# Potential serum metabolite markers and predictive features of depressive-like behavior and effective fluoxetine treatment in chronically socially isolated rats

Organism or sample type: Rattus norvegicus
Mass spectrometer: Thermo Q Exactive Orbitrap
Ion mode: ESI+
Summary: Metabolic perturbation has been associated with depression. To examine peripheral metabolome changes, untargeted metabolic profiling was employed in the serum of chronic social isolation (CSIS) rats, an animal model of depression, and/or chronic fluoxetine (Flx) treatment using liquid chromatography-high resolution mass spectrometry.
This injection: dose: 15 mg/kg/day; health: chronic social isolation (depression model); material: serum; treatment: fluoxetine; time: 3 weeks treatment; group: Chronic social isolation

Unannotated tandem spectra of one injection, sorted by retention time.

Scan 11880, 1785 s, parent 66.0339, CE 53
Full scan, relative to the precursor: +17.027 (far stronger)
Mass       INTENSITY
62.5336    9
66.0342    100

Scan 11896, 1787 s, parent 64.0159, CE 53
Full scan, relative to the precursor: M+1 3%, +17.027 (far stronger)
Mass       INTENSITY
51.4869    90
59.6729    95
61.6640    88
64.0186    100

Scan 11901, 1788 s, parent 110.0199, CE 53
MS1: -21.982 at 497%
Mass       INTENSITY
63.4378    86
73.1891    100

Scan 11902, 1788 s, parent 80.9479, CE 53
Mass       INTENSITY
53.9980    10
54.0344    100
75.0445    4

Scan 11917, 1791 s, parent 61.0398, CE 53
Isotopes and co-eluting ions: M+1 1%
Mass       INTENSITY
61.0401    100
61.0845    2

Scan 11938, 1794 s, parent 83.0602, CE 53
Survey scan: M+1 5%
Mass       INTENSITY
74.0966    65
83.0606    100

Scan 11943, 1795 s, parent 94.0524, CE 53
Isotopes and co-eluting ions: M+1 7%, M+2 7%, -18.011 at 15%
Mass       INTENSITY
50.4211    91
54.0344    100
76.8004    90

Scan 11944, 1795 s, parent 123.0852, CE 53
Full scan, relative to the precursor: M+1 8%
Mass       INTENSITY
67.0515    6
80.0496    13
95.0685    7
96.0449    7
123.0859   100

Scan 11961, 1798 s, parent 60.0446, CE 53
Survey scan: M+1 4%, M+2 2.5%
Mass       INTENSITY
50.0026    1
54.0552    1
60.0448    100

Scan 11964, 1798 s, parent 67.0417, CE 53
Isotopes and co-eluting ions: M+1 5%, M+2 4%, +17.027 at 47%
Mass       INTENSITY
65.2946    100

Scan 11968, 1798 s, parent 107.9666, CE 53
Mass       INTENSITY
52.3696    73
64.7960    74
71.8027    87
78.8405    73
84.3523    72
91.9509    100

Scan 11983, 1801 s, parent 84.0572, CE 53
Mass       INTENSITY
56.0498    100
56.1780    36

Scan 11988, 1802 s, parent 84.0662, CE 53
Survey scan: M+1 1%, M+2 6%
Mass       INTENSITY
53.2116    33
56.0500    100

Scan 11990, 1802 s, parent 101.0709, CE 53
Mass       INTENSITY
59.0324    14
60.0448    100
61.7922    9
69.6509    9
74.6715    10

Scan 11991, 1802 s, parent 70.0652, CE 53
Mass       INTENSITY
60.3168    10
63.6092    9
70.0655    100

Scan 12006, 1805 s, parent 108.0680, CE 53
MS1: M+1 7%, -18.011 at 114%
Mass       INTENSITY
58.6772    46
73.6511    66
80.8261    52
89.8839    49
91.9491    100

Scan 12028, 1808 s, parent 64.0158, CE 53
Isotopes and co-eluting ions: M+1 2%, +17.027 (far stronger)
Mass       INTENSITY
50.5721    78
51.0242    70
52.1536    100
52.1698    84
52.4526    80
53.8289    76
54.0952    78
54.6398    85
56.3811    75
57.5764    88
60.9986    85

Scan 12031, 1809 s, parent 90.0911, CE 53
Mass       INTENSITY
72.0810    100
90.0917    41

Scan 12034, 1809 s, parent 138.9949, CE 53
Mass       INTENSITY
54.3236    73
70.3275    72
91.0766    75
91.1191    100

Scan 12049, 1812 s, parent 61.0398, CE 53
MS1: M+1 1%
Mass       INTENSITY
56.3047    2
61.0400    100

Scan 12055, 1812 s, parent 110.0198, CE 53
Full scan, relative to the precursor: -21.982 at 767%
Mass       INTENSITY
55.1879    41
57.2811    45
58.8048    42
58.9137    45
68.3453    49
91.9493    100

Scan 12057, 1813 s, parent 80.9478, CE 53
Mass       INTENSITY
53.9979    15
54.0343    100
57.9180    4
61.0147    4
65.0868    4
67.0002    4

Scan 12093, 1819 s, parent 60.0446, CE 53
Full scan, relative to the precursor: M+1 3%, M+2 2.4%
Mass       INTENSITY
52.6383    1
55.5332    1
58.0596    1
60.0448    100

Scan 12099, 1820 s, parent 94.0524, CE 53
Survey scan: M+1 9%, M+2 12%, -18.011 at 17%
Mass       INTENSITY
54.0345    100
55.9803    79
62.0169    91
79.8698    85

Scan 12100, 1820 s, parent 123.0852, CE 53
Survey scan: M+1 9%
Mass       INTENSITY
68.0580    12
80.0494    13
96.0749    14
123.0860   100

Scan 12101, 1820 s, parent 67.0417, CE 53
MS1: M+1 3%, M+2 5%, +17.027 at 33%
Mass       INTENSITY
52.7034    91
55.9939    100

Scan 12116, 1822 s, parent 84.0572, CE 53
Mass       INTENSITY
56.0499    100
67.2658    78
70.7421    61

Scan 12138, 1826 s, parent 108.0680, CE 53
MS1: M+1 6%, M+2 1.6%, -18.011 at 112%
Mass       INTENSITY
51.1494    54
68.4585    51
70.1934    59
81.3058    63
91.9531    100

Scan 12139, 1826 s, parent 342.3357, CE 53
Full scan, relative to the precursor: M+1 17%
Mass       INTENSITY
85.9185    43
123.0785   45
155.1248   51
199.1121   54
283.2640   100
342.3340   84

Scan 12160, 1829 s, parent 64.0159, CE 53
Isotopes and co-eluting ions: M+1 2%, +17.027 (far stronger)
Mass       INTENSITY
52.4435    75
54.4145    61
57.9403    76
60.6091    73
64.0185    100
